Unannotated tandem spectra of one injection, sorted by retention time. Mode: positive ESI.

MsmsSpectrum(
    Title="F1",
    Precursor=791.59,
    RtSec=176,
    masses=np.array([102.07, 133.09, 141.17, 177.11, 199.10, 199.21, 243.18, 257.25, 272.20, 301.22, 387.25, 469.36, 706.49, 737.50, 788.04, 788.54, 789.03, 791.59]),
    heights=np.array([34, 49, 25, 36, 27, 39, 41, 33, 32, 33, 25, 24, 25, 26, 41, 34, 26, 999])
)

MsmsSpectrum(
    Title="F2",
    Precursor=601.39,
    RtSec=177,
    masses=np.array([102.06, 133.07, 141.15, 157.08, 177.09, 257.21, 273.13, 447.23, 459.23, 563.31, 598.33, 598.43, 599.31, 599.42, 599.66, 601.32, 601.39, 601.65]),
    heights=np.array([10, 14, 8, 8, 16, 9, 9, 10, 9, 9, 12, 8, 17, 10, 12, 52, 999, 14])
)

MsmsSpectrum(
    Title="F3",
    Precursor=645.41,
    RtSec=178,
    masses=np.array([124.06, 133.07, 141.15, 147.08, 177.09, 191.10, 199.07, 221.11, 257.21, 359.16, 375.19, 621.35, 642.68, 643.25, 643.35, 645.01, 645.34, 645.41]),
    heights=np.array([37, 48, 58, 30, 38, 38, 27, 38, 27, 41, 31, 28, 32, 29, 77, 63, 63, 999])
)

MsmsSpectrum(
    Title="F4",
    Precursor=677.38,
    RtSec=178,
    masses=np.array([102.06, 117.08, 133.07, 141.15, 144.06, 175.12, 177.09, 199.07, 199.18, 331.17, 373.18, 376.17, 621.33, 630.02, 675.41, 677.06, 677.38, 677.71]),
    heights=np.array([41, 41, 82, 39, 34, 28, 55, 28, 48, 29, 27, 29, 36, 42, 123, 33, 999, 43])
)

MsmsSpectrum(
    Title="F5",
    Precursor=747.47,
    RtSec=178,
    masses=np.array([117.08, 133.07, 141.15, 171.15, 177.09, 257.21, 316.18, 431.21, 677.38, 743.42, 743.91, 744.41, 744.92, 745.42, 745.75, 747.07, 747.47, 747.72]),
    heights=np.array([17, 47, 21, 25, 31, 16, 20, 17, 22, 16, 76, 85, 23, 37, 21, 38, 999, 21])
)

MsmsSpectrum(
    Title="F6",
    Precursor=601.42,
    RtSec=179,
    masses=np.array([102.06, 117.09, 133.08, 144.07, 146.08, 177.10, 191.12, 221.12, 229.20, 303.16, 331.19, 387.21, 563.34, 599.39, 599.41, 601.36, 601.42, 601.69]),
    heights=np.array([16, 24, 54, 16, 22, 16, 17, 20, 17, 19, 26, 18, 20, 18, 16, 59, 999, 25])
)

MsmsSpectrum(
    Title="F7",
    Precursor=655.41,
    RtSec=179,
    masses=np.array([103.07, 124.07, 133.08, 147.09, 175.12, 177.10, 233.16, 243.21, 255.14, 287.24, 317.17, 417.22, 622.38, 626.89, 653.42, 653.47, 655.41, 655.49]),
    heights=np.array([43, 32, 59, 31, 33, 106, 29, 28, 29, 28, 36, 37, 28, 31, 121, 35, 999, 102])
)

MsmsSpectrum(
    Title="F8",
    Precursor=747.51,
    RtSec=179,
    masses=np.array([117.08, 133.08, 141.16, 175.12, 177.10, 199.19, 221.12, 221.15, 331.18, 459.26, 461.25, 743.95, 744.45, 745.79, 747.44, 747.51, 747.61, 747.77]),
    heights=np.array([68, 103, 70, 75, 134, 98, 62, 75, 55, 74, 58, 99, 83, 72, 218, 999, 52, 77])
)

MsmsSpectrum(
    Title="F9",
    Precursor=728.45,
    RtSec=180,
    masses=np.array([117.08, 133.07, 141.16, 147.09, 177.10, 199.08, 199.19, 228.15, 257.23, 293.20, 679.41, 685.38, 725.45, 726.47, 728.09, 728.45, 728.56, 728.76]),
    heights=np.array([44, 90, 52, 45, 99, 51, 47, 44, 42, 33, 34, 35, 62, 63, 173, 999, 57, 46])
)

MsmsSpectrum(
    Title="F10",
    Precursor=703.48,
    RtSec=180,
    masses=np.array([117.08, 133.08, 144.07, 161.11, 177.10, 199.08, 221.13, 250.16, 257.23, 331.19, 387.21, 417.22, 699.93, 700.43, 700.93, 701.43, 703.09, 703.49]),
    heights=np.array([20, 49, 19, 25, 24, 33, 19, 20, 20, 33, 24, 18, 110, 90, 40, 27, 18, 999])
)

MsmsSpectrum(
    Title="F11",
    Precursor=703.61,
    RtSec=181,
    masses=np.array([133.10, 141.18, 177.13, 190.14, 257.22, 257.28, 417.29, 419.27, 431.32, 445.33, 683.86, 699.55, 700.06, 700.56, 701.06, 701.56, 701.64, 703.61]),
    heights=np.array([33, 21, 23, 23, 25, 22, 34, 20, 29, 21, 20, 30, 121, 75, 73, 37, 22, 999])
)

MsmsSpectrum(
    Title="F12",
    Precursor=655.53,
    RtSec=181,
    masses=np.array([117.10, 133.10, 144.09, 147.12, 177.13, 188.12, 197.25, 205.17, 329.34, 387.28, 652.53, 653.53, 653.62, 653.85, 655.18, 655.53, 655.62, 655.84]),
    heights=np.array([29, 62, 38, 28, 37, 33, 30, 32, 36, 32, 30, 73, 45, 43, 43, 999, 50, 26])
)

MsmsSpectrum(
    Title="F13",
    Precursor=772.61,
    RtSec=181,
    masses=np.array([117.10, 133.10, 141.18, 175.15, 177.13, 199.23, 227.15, 233.21, 243.20, 257.28, 287.23, 705.57, 706.56, 770.27, 770.63, 770.93, 772.61, 772.71]),
    heights=np.array([69, 68, 65, 37, 44, 52, 38, 41, 50, 38, 34, 42, 40, 58, 139, 37, 999, 36])
)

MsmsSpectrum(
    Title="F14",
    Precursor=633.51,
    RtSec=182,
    masses=np.array([103.09, 117.11, 133.10, 141.18, 177.13, 199.23, 431.32, 473.38, 563.44, 621.49, 629.84, 630.16, 630.51, 631.55, 633.52, 633.61, 633.67, 633.84]),
    heights=np.array([38, 27, 37, 23, 44, 25, 27, 23, 22, 24, 23, 60, 24, 48, 999, 23, 22, 30])
)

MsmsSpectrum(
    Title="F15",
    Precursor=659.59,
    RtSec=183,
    masses=np.array([117.10, 133.10, 141.18, 150.12, 161.14, 175.16, 177.13, 249.22, 279.23, 637.48, 656.03, 656.53, 657.03, 657.54, 657.61, 659.52, 659.59, 659.84]),
    heights=np.array([18, 59, 31, 18, 21, 19, 28, 20, 19, 18, 73, 105, 46, 31, 25, 44, 999, 30])
)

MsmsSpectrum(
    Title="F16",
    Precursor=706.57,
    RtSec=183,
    masses=np.array([102.08, 133.10, 141.18, 155.12, 191.15, 193.14, 199.12, 361.27, 663.51, 684.20, 702.89, 703.21, 703.55, 703.62, 703.89, 704.62, 706.57, 706.90]),
    heights=np.array([32, 52, 41, 55, 31, 29, 31, 30, 44, 41, 36, 32, 64, 240, 94, 138, 999, 59])
)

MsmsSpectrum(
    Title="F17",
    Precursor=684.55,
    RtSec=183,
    masses=np.array([117.10, 133.10, 141.18, 146.11, 177.14, 331.25, 400.31, 431.31, 621.49, 639.51, 679.54, 682.21, 682.57, 682.87, 684.20, 684.56, 684.66, 684.87]),
    heights=np.array([22, 27, 25, 29, 34, 22, 26, 27, 22, 33, 27, 40, 64, 37, 232, 999, 39, 68])
)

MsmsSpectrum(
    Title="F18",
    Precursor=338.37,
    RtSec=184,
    masses=np.array([93.08, 97.11, 100.08, 107.09, 111.09, 111.13, 114.10, 121.11, 125.11, 128.12, 135.13, 139.12, 149.15, 177.18, 184.18, 303.33, 321.34, 338.37]),
    heights=np.array([629, 729, 440, 598, 598, 444, 763, 772, 500, 482, 843, 391, 999, 354, 362, 347, 410, 783])
)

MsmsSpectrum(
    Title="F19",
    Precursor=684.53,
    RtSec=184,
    masses=np.array([117.10, 133.10, 141.18, 146.11, 177.13, 199.11, 215.22, 308.25, 373.25, 477.30, 629.48, 679.51, 682.53, 682.85, 684.17, 684.53, 684.62, 684.84]),
    heights=np.array([24, 34, 30, 27, 43, 38, 28, 28, 26, 29, 25, 24, 84, 50, 159, 999, 34, 45])
)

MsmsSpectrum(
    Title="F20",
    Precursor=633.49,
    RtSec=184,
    masses=np.array([115.08, 117.10, 124.09, 133.10, 141.17, 144.09, 167.08, 177.13, 197.09, 301.24, 317.22, 389.28, 431.29, 630.14, 630.80, 631.52, 633.49, 633.81]),
    heights=np.array([22, 38, 24, 31, 31, 25, 21, 35, 24, 21, 21, 24, 27, 39, 27, 60, 999, 27])
)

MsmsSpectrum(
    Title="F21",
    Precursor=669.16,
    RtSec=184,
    masses=np.array([102.08, 117.10, 124.09, 133.10, 141.18, 147.11, 175.14, 177.13, 211.11, 228.69, 235.19, 255.17, 311.32, 622.08, 668.83, 669.03, 669.16, 669.50]),
    heights=np.array([54, 66, 82, 77, 77, 58, 49, 74, 54, 50, 66, 53, 54, 72, 999, 121, 920, 877])
)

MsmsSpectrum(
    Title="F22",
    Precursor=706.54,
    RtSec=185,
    masses=np.array([133.10, 141.18, 144.09, 166.10, 177.13, 199.22, 654.48, 702.85, 703.19, 703.52, 703.59, 703.86, 704.20, 704.58, 706.20, 706.54, 706.87, 706.94]),
    heights=np.array([44, 53, 52, 57, 53, 38, 36, 85, 170, 198, 232, 112, 54, 102, 38, 999, 59, 35])
)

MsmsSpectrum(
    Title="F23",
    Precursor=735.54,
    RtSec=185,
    masses=np.array([117.10, 133.09, 141.17, 144.08, 171.18, 175.14, 177.12, 215.21, 221.15, 301.23, 731.85, 732.18, 732.51, 732.85, 733.18, 733.53, 733.58, 735.54]),
    heights=np.array([40, 24, 66, 24, 22, 35, 82, 28, 21, 23, 22, 123, 169, 127, 78, 39, 57, 999])
)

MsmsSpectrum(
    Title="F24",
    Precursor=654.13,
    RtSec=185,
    masses=np.array([117.10, 133.09, 144.08, 177.12, 182.08, 197.80, 205.16, 221.15, 317.21, 329.21, 331.22, 375.22, 375.25, 563.40, 638.94, 653.80, 654.13, 654.46]),
    heights=np.array([40, 75, 48, 78, 37, 47, 39, 47, 67, 44, 40, 38, 37, 51, 39, 53, 679, 999])
)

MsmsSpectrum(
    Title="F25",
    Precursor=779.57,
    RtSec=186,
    masses=np.array([141.17, 177.12, 180.12, 199.10, 250.19, 279.22, 315.31, 331.22, 345.21, 429.80, 714.02, 732.85, 737.18, 737.54, 776.24, 777.59, 779.57, 779.90]),
    heights=np.array([61, 74, 35, 65, 49, 70, 33, 41, 40, 35, 36, 46, 39, 36, 35, 82, 999, 55])
)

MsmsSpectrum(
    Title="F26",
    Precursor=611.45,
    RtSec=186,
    masses=np.array([117.09, 124.09, 133.09, 177.12, 199.11, 199.21, 205.15, 283.27, 389.27, 445.29, 591.09, 591.43, 609.44, 609.78, 611.10, 611.45, 611.55, 611.82]),
    heights=np.array([33, 37, 35, 28, 44, 28, 30, 29, 27, 36, 28, 36, 79, 34, 30, 999, 109, 32])
)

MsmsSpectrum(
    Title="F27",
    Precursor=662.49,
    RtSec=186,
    masses=np.array([133.09, 141.17, 161.12, 177.12, 199.10, 199.21, 323.25, 614.77, 628.18, 639.45, 639.78, 640.11, 640.45, 659.12, 659.54, 660.54, 662.13, 662.49]),
    heights=np.array([38, 27, 23, 43, 31, 24, 25, 37, 23, 27, 41, 26, 26, 28, 105, 79, 27, 999])
)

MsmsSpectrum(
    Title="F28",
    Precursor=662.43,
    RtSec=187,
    masses=np.array([117.09, 141.16, 175.13, 177.11, 205.13, 261.12, 293.21, 639.74, 640.05, 658.73, 659.07, 659.42, 659.48, 659.75, 660.48, 662.31, 662.43, 662.75]),
    heights=np.array([39, 39, 32, 64, 23, 23, 23, 27, 30, 23, 51, 71, 92, 25, 57, 23, 999, 35])
)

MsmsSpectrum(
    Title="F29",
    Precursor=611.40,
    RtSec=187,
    masses=np.array([117.09, 133.08, 144.07, 177.10, 180.10, 188.10, 215.20, 235.16, 287.19, 423.26, 445.26, 609.38, 609.48, 609.71, 611.05, 611.40, 611.49, 611.55]),
    heights=np.array([20, 24, 33, 45, 19, 22, 22, 24, 18, 19, 21, 41, 29, 74, 38, 999, 76, 24])
)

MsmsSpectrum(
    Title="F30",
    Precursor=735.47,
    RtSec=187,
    masses=np.array([102.06, 115.07, 117.09, 133.08, 141.16, 177.10, 229.21, 287.19, 688.10, 731.79, 732.12, 732.45, 732.78, 733.12, 733.50, 735.21, 735.48, 735.58]),
    heights=np.array([52, 40, 60, 77, 81, 40, 46, 52, 42, 63, 49, 157, 114, 55, 71, 40, 999, 47])
)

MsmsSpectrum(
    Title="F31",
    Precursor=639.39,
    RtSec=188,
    masses=np.array([133.08, 141.16, 161.11, 175.13, 177.11, 185.15, 199.20, 279.19, 331.19, 389.23, 614.72, 619.38, 639.08, 639.12, 639.40, 639.49, 639.53, 639.73]),
    heights=np.array([70, 55, 55, 55, 59, 80, 56, 52, 59, 66, 48, 67, 62, 82, 830, 65, 68, 999])
)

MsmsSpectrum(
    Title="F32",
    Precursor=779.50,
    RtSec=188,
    masses=np.array([117.09, 124.08, 141.16, 166.08, 175.13, 177.10, 199.08, 205.13, 250.17, 272.18, 294.20, 331.19, 713.46, 732.13, 737.48, 777.53, 779.50, 779.82]),
    heights=np.array([44, 63, 60, 30, 57, 57, 33, 34, 36, 31, 30, 42, 37, 36, 43, 31, 999, 40])
)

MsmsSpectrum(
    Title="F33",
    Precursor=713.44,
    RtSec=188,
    masses=np.array([113.12, 117.08, 133.08, 141.15, 161.11, 166.08, 173.08, 177.10, 213.10, 215.18, 505.29, 532.31, 632.01, 689.08, 711.46, 711.77, 713.44, 713.52]),
    heights=np.array([20, 38, 32, 48, 23, 23, 21, 39, 23, 25, 29, 21, 21, 24, 65, 25, 999, 39])
)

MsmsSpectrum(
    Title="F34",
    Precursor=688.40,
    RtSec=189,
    masses=np.array([117.08, 133.08, 144.07, 166.08, 177.10, 199.08, 199.19, 279.19, 317.17, 644.38, 684.92, 685.42, 685.49, 685.92, 686.42, 688.07, 688.40, 688.74]),
    heights=np.array([61, 104, 83, 62, 136, 63, 95, 79, 73, 75, 497, 404, 59, 170, 105, 999, 956, 704])
)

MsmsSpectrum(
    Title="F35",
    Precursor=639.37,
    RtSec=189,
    masses=np.array([117.08, 124.07, 133.07, 141.15, 177.10, 199.08, 221.12, 249.05, 272.18, 331.18, 387.21, 417.22, 533.29, 621.37, 637.48, 639.37, 639.50, 639.71]),
    heights=np.array([83, 70, 88, 110, 143, 93, 69, 72, 62, 80, 62, 83, 70, 131, 66, 980, 83, 999])
)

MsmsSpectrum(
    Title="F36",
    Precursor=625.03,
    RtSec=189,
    masses=np.array([393.94, 477.95, 539.96, 557.98, 621.98, 622.99, 624.70, 625.04, 625.37]),
    heights=np.array([42, 49, 142, 64, 999, 322, 154, 201, 130])
)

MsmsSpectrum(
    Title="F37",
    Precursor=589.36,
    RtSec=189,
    masses=np.array([133.08, 161.03, 175.12, 195.10, 199.08, 199.19, 209.00, 210.08, 239.13, 291.21, 353.24, 359.18, 372.31, 565.35, 566.01, 587.40, 587.51, 589.37]),
    heights=np.array([60, 45, 44, 37, 31, 39, 34, 53, 29, 38, 33, 35, 31, 34, 42, 214, 30, 999])
)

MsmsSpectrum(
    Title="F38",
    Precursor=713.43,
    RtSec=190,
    masses=np.array([117.08, 133.07, 141.15, 166.08, 173.08, 177.10, 199.19, 215.18, 221.12, 228.65, 257.22, 259.20, 303.15, 688.06, 688.39, 711.44, 713.32, 713.43]),
    heights=np.array([40, 42, 49, 25, 36, 29, 39, 56, 28, 27, 26, 27, 29, 32, 42, 60, 30, 999])
)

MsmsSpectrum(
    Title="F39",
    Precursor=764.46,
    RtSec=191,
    masses=np.array([102.06, 117.08, 133.08, 177.09, 191.11, 199.19, 243.21, 257.23, 279.18, 311.51, 316.20, 401.22, 417.20, 539.97, 707.40, 761.51, 762.50, 764.46]),
    heights=np.array([29, 56, 42, 53, 40, 53, 31, 40, 42, 30, 29, 36, 40, 28, 30, 34, 95, 999])
)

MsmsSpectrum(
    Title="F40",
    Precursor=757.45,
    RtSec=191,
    masses=np.array([117.08, 133.08, 141.15, 177.10, 199.08, 229.19, 257.22, 279.18, 317.17, 360.22, 691.43, 737.43, 755.11, 755.46, 755.78, 757.45, 757.56, 757.57]),
    heights=np.array([42, 60, 54, 68, 31, 47, 33, 30, 32, 31, 43, 34, 34, 60, 85, 999, 39, 44])
)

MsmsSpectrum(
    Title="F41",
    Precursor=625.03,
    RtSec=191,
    masses=np.array([393.94, 455.95, 475.95, 477.95, 539.96, 540.96, 557.97, 621.97, 622.98, 624.69, 625.02, 625.36]),
    heights=np.array([47, 47, 47, 96, 152, 41, 54, 999, 375, 132, 174, 133])
)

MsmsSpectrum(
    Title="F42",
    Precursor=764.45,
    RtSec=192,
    masses=np.array([117.08, 133.07, 141.15, 166.07, 171.16, 199.10, 199.19, 215.18, 272.17, 329.16, 395.27, 445.23, 707.72, 745.43, 761.50, 762.50, 764.45, 764.79]),
    heights=np.array([35, 34, 42, 27, 37, 34, 32, 51, 31, 38, 26, 34, 28, 30, 157, 69, 999, 31])
)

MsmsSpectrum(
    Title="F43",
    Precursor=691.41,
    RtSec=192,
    masses=np.array([102.06, 103.07, 117.08, 133.07, 141.15, 177.09, 199.19, 223.11, 387.20, 644.37, 688.05, 688.39, 688.72, 689.06, 689.45, 689.89, 691.41, 691.53]),
    heights=np.array([32, 29, 47, 33, 30, 38, 40, 30, 37, 36, 84, 164, 123, 61, 74, 44, 999, 40])
)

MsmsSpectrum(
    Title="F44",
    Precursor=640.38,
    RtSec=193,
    masses=np.array([103.07, 117.08, 133.07, 141.15, 146.08, 151.57, 177.09, 215.18, 243.09, 257.22, 272.18, 286.18, 621.35, 638.38, 638.70, 640.03, 640.38, 640.46]),
    heights=np.array([37, 84, 64, 38, 35, 41, 58, 36, 32, 35, 35, 35, 35, 52, 36, 70, 999, 74])
)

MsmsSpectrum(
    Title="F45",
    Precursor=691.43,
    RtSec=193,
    masses=np.array([133.08, 161.11, 173.10, 233.16, 389.19, 417.23, 563.33, 644.71, 679.42, 687.74, 688.08, 688.41, 688.74, 689.42, 689.47, 691.44, 691.59, 691.75]),
    heights=np.array([102, 31, 33, 36, 49, 49, 39, 32, 35, 32, 61, 120, 43, 41, 53, 999, 31, 32])
)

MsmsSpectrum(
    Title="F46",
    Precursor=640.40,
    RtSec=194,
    masses=np.array([117.09, 133.08, 144.07, 151.08, 191.11, 199.20, 280.18, 291.07, 375.22, 387.21, 395.28, 595.69, 621.32, 638.39, 638.72, 640.04, 640.40, 640.49]),
    heights=np.array([42, 114, 36, 50, 44, 55, 35, 41, 39, 39, 35, 48, 36, 39, 47, 38, 999, 74])
)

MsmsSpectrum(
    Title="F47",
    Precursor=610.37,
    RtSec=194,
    masses=np.array([117.08, 133.08, 177.10, 188.59, 199.08, 199.19, 217.09, 233.16, 283.24, 389.23, 431.24, 513.35, 592.31, 604.61, 610.04, 610.37, 610.46, 610.70]),
    heights=np.array([332, 121, 144, 140, 340, 138, 141, 113, 268, 209, 142, 120, 131, 120, 966, 999, 131, 616])
)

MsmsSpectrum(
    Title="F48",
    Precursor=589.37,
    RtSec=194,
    masses=np.array([133.08, 153.04, 161.04, 161.11, 177.10, 182.05, 191.12, 197.11, 209.02, 247.05, 361.20, 417.22, 417.25, 418.22, 586.02, 587.41, 589.37, 589.51]),
    heights=np.array([75, 37, 45, 35, 52, 35, 38, 47, 36, 40, 35, 36, 44, 48, 35, 109, 999, 48])
)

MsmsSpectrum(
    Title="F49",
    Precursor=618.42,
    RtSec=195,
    masses=np.array([274.92, 310.99, 331.95, 349.96, 351.96, 393.96, 398.96, 411.97, 413.97, 415.96, 455.98, 475.98, 477.98, 539.99, 558.00, 615.47, 616.47, 618.42]),
    heights=np.array([77, 66, 205, 101, 76, 194, 66, 97, 188, 129, 256, 287, 370, 999, 225, 115, 83, 918])
)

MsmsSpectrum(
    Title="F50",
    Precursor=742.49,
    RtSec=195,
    masses=np.array([103.07, 133.08, 147.10, 157.15, 158.96, 175.13, 177.11, 199.12, 215.20, 243.22, 264.19, 286.70, 302.17, 401.24, 539.97, 740.52, 742.15, 742.50]),
    heights=np.array([35, 77, 56, 74, 44, 38, 58, 42, 49, 36, 35, 37, 44, 40, 36, 62, 82, 999])
)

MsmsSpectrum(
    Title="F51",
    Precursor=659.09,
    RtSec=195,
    masses=np.array([103.07, 144.08, 158.09, 175.13, 177.11, 199.09, 199.20, 279.20, 317.18, 417.24, 475.28, 621.40, 656.53, 657.29, 657.42, 658.76, 659.09, 659.42]),
    heights=np.array([115, 114, 87, 101, 110, 108, 142, 93, 114, 147, 89, 129, 89, 91, 125, 786, 999, 592])
)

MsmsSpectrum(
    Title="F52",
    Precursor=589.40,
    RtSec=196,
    masses=np.array([133.09, 141.16, 144.07, 148.98, 173.07, 177.11, 181.06, 218.08, 247.06, 249.03, 251.04, 274.16, 407.15, 418.24, 447.28, 563.36, 587.44, 589.40]),
    heights=np.array([61, 79, 69, 66, 106, 69, 76, 66, 61, 57, 59, 73, 63, 57, 81, 77, 119, 999])
)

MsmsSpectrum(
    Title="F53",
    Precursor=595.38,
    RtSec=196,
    masses=np.array([101.09, 133.08, 141.16, 147.09, 166.09, 179.00, 181.07, 182.06, 199.09, 204.07, 249.06, 304.11, 447.27, 454.35, 595.13, 595.39, 595.49, 595.72]),
    heights=np.array([166, 178, 216, 173, 243, 179, 172, 182, 200, 178, 181, 178, 185, 197, 253, 999, 449, 984])
)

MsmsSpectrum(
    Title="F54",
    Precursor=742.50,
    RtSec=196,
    masses=np.array([103.08, 133.08, 144.08, 166.08, 177.11, 199.20, 215.20, 221.13, 242.18, 249.06, 305.08, 317.19, 401.24, 676.51, 740.79, 742.15, 742.28, 742.50]),
    heights=np.array([41, 77, 35, 30, 31, 33, 31, 37, 34, 29, 31, 30, 36, 31, 43, 67, 35, 999])
)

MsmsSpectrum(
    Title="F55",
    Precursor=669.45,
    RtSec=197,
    masses=np.array([117.09, 131.97, 133.08, 141.16, 172.01, 177.11, 177.61, 199.20, 263.05, 503.31, 622.02, 622.10, 623.02, 644.42, 667.42, 667.62, 669.11, 669.45]),
    heights=np.array([107, 44, 95, 45, 49, 61, 52, 48, 41, 62, 312, 43, 77, 68, 75, 46, 110, 999])
)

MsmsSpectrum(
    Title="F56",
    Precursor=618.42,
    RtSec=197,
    masses=np.array([180.10, 274.93, 289.94, 291.93, 311.94, 331.94, 351.95, 393.96, 403.23, 413.97, 415.96, 455.98, 475.98, 477.98, 539.99, 558.00, 618.42, 618.75]),
    heights=np.array([81, 97, 140, 77, 78, 198, 102, 220, 80, 149, 144, 200, 323, 405, 894, 303, 999, 94])
)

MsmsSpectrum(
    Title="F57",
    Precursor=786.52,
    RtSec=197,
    masses=np.array([117.09, 118.09, 133.08, 141.16, 173.09, 199.20, 235.15, 250.18, 257.24, 294.21, 308.22, 316.21, 317.18, 387.22, 737.49, 786.17, 786.52, 786.61]),
    heights=np.array([64, 60, 121, 53, 49, 45, 44, 50, 79, 55, 79, 58, 63, 46, 52, 73, 999, 78])
)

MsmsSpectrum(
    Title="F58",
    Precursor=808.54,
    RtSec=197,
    masses=np.array([117.09, 133.08, 141.16, 146.59, 221.16, 272.19, 303.17, 307.21, 623.34, 723.92, 742.50, 743.00, 771.52, 804.56, 805.51, 806.58, 808.53, 808.85]),
    heights=np.array([61, 57, 57, 44, 66, 97, 52, 52, 48, 46, 55, 61, 51, 44, 75, 60, 999, 46])
)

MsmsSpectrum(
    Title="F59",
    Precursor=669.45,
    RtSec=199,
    masses=np.array([103.07, 117.09, 124.08, 141.16, 146.09, 161.12, 165.09, 166.09, 235.18, 389.25, 409.25, 540.00, 622.02, 623.02, 667.79, 669.09, 669.45, 669.56]),
    heights=np.array([48, 54, 53, 79, 53, 47, 47, 54, 59, 47, 51, 83, 338, 83, 52, 53, 999, 66])
)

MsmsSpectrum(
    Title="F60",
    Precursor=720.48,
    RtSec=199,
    masses=np.array([117.09, 131.07, 133.08, 141.16, 144.07, 147.03, 151.08, 177.11, 188.10, 213.10, 265.18, 283.18, 317.19, 387.22, 679.45, 717.47, 720.48, 720.61]),
    heights=np.array([105, 66, 87, 60, 81, 67, 64, 81, 61, 51, 59, 51, 53, 62, 72, 58, 999, 52])
)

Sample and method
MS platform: maXis
Study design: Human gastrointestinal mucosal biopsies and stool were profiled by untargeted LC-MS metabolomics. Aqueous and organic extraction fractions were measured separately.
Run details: method: aqueous extract, maXis; run type: blank
Study: Human dataset
Tags: Human, Gastrointestinal tract
